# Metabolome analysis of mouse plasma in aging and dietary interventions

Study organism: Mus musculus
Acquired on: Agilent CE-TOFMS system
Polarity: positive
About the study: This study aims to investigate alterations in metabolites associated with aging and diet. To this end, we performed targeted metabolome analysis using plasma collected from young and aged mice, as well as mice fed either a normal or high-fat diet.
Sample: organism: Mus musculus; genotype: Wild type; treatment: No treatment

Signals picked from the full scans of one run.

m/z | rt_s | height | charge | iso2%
162.991 | 3138 | 3.9e3 | - | -
117.009 | 3138 | 3.0e3 | - | -
68.068 | 3138 | 2.6e3 | - | -
165.063 | 3139 | 3.7e3 | - | -
93.053 | 3139 | 3.3e3 | - | -
66.766 | 3140 | 3.7e3 | - | -
182.033 | 3140 | 3.1e3 | - | -
83.149 | 3140 | 3.0e3 | - | -
134.997 | 3142 | 4.6e3 | - | -
297.239 | 3142 | 2.8e3 | - | -
66.568 | 3143 | 4.7e3 | - | -
116.996 | 3143 | 4.6e3 | - | -
151.090 | 3144 | 4.3e3 | - | -
107.073 | 3144 | 3.8e3 | - | -
66.695 | 3145 | 4.1e3 | - | -
377.330 | 3147 | 3.2e3 | - | -
66.230 | 3149 | 8.0e3 | - | -
107.069 | 3149 | 3.7e3 | - | -
134.997 | 3151 | 8.2e3 | - | -
162.991 | 3151 | 5.3e3 | - | -
66.667 | 3151 | 4.3e3 | - | -
165.063 | 3151 | 4.2e3 | - | -
84.962 | 3151 | 3.4e3 | - | -
68.019 | 3151 | 3.8e3 | - | -
297.239 | 3153 | 2.6e3 | - | -
425.213 | 3154 | 6.7e3 | - | -
66.446 | 3155 | 5.5e3 | - | -
66.277 | 3155 | 7.1e3 | - | -
66.029 | 3156 | 8.5e3 | - | -
116.986 | 3157 | 4.4e3 | - | -
66.371 | 3158 | 5.9e3 | - | -
66.983 | 3158 | 3.0e3 | - | -
66.206 | 3159 | 9.1e3 | - | -
67.002 | 3161 | 3.1e3 | - | -
135.002 | 3161 | 6.9e3 | - | -
116.996 | 3162 | 6.2e3 | - | -
68.016 | 3162 | 4.3e3 | - | -
66.710 | 3162 | 4.0e3 | - | -
65.775 | 3163 | 1.3e4 | - | -
425.220 | 3163 | 6.7e3 | - | -
68.022 | 3163 | 3.8e3 | - | -
67.294 | 3163 | 2.6e3 | - | -
68.072 | 3163 | 2.6e3 | - | -
297.245 | 3164 | 2.5e3 | - | -
67.162 | 3165 | 3.4e3 | - | -
66.029 | 3165 | 8.7e3 | - | -
107.069 | 3165 | 4.0e3 | - | -
97.202 | 3165 | 2.5e3 | - | -
83.149 | 3168 | 2.8e3 | - | -
165.063 | 3169 | 3.1e3 | - | -
87.079 | 3169 | 2.5e3 | - | -
134.997 | 3170 | 4.9e3 | - | -
66.441 | 3171 | 5.6e3 | - | -
68.016 | 3171 | 3.8e3 | - | -
66.582 | 3171 | 4.7e3 | - | -
67.021 | 3173 | 3.2e3 | - | -
425.213 | 3173 | 6.6e3 | - | -
116.997 | 3173 | 5.2e3 | - | -
165.059 | 3173 | 3.9e3 | - | -
66.328 | 3174 | 6.4e3 | - | -
413.324 | 3175 | 3.4e3 | - | -
182.038 | 3175 | 2.5e3 | - | -
66.024 | 3179 | 8.6e3 | - | -
425.219 | 3179 | 6.9e3 | - | -
162.995 | 3179 | 4.0e3 | - | -
68.017 | 3179 | 3.7e3 | - | -
65.991 | 3180 | 8.8e3 | - | -
66.691 | 3180 | 4.1e3 | - | -
107.072 | 3180 | 3.8e3 | - | -
66.916 | 3180 | 3.3e3 | - | -
297.245 | 3180 | 2.5e3 | - | -
65.752 | 3181 | 1.4e4 | - | -
66.503 | 3181 | 5.2e3 | - | -
83.149 | 3183 | 2.9e3 | - | -
67.285 | 3183 | 2.6e3 | - | -
67.204 | 3184 | 3.0e3 | - | -
107.069 | 3185 | 3.8e3 | - | -
64.979 | 3186 | 2.7e3 | - | -
66.766 | 3187 | 4.0e3 | - | -
66.987 | 3187 | 3.3e3 | - | -
66.578 | 3189 | 4.6e3 | - | -
425.213 | 3189 | 6.1e3 | - | -
67.257 | 3190 | 2.7e3 | - | -
67.337 | 3190 | 2.7e3 | - | -
66.342 | 3191 | 6.4e3 | - | -
68.021 | 3191 | 4.1e3 | - | -
68.072 | 3191 | 2.5e3 | - | -
151.095 | 3191 | 3.9e3 | - | -
51.106 | 3191 | 2.6e3 | - | -
297.239 | 3192 | 2.6e3 | - | -
66.686 | 3193 | 4.3e3 | - | -
66.832 | 3193 | 3.6e3 | - | -
93.052 | 3193 | 3.3e3 | - | -
425.220 | 3194 | 6.7e3 | 1 | -
68.067 | 3194 | 2.4e3 | - | -
116.996 | 3195 | 5.0e3 | - | -
66.371 | 3195 | 6.2e3 | - | -
67.327 | 3196 | 2.6e3 | - | -
65.902 | 3197 | 9.8e3 | - | -
66.024 | 3197 | 8.5e3 | - | -
